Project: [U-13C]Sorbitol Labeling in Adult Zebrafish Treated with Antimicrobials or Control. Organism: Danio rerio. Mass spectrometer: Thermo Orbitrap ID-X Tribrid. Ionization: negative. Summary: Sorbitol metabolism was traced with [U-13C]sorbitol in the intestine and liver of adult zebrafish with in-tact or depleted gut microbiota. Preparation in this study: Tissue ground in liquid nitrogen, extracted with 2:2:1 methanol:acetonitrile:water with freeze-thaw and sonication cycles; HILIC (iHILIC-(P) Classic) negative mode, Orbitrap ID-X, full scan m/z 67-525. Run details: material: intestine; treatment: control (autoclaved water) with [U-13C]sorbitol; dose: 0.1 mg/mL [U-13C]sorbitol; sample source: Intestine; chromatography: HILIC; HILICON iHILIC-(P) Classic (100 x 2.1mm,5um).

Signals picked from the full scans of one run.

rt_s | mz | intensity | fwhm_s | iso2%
317 | 203.103 | 3.9e3 | 10 | -
317 | 114.936 | 9.9e3 | 10 | -
318 | 217.083 | 5.5e3 | 6 | -
318 | 201.025 | 3.8e3 | 17 | -
318 | 187.110 | 3.7e3 | 14 | -
319 | 217.003 | 1.9e4 | 13 | -
319 | 280.104 | 1.2e4 | 40 | -
319 | 238.075 | 1.0e4 | 6 | -
319 | 274.112 | 8.2e3 | 5 | -
319 | 152.002 | 8.1e3 | 7 | -
320 | 285.094 | 5.3e3 | 8 | -
320 | 103.040 | 6.0e4 | 8 | -
320 | 146.966 | 5.2e4 | 8 | -
320 | 125.900 | 1.9e4 | 12 | -
320 | 226.998 | 8.2e3 | 10 | -
320 | 147.066 | 7.9e3 | 6 | -
321 | 101.024 | 2.3e4 | 38 | -
321 | 256.061 | 8.1e3 | 6 | -
321 | 116.036 | 6.2e3 | 5 | -
322 | 127.077 | 5.7e4 | 2 | -
322 | 130.083 | 1.1e4 | 2 | -
322 | 116.035 | 8.2e3 | 7 | -
322 | 284.082 | 5.6e3 | 22 | -
322 | 222.098 | 3.8e3 | 8 | -
322 | 189.077 | 1.4e4 | 7 | -
322 | 88.041 | 4.2e3 | 9 | -
322 | 121.031 | 3.7e3 | 5 | -
323 | 189.078 | 6.6e3 | 6 | -
323 | 258.056 | 4.3e3 | 25 | -
323 | 127.077 | 7.5e4 | 4 | -
324 | 363.076 | 7.2e3 | 6 | -
324 | 145.014 | 6.7e3 | 7 | -
324 | 199.097 | 4.2e3 | 6 | -
325 | 157.125 | 5.9e3 | 6 | -
325 | 191.020 | 4.4e4 | 5 | -
325 | 129.020 | 2.3e4 | 6 | -
325 | 162.983 | 7.3e3 | 7 | -
325 | 83.025 | 4.0e3 | 4 | -
327 | 130.090 | 3.5e4 | 11 | -
327 | 209.971 | 4.8e3 | 11 | -
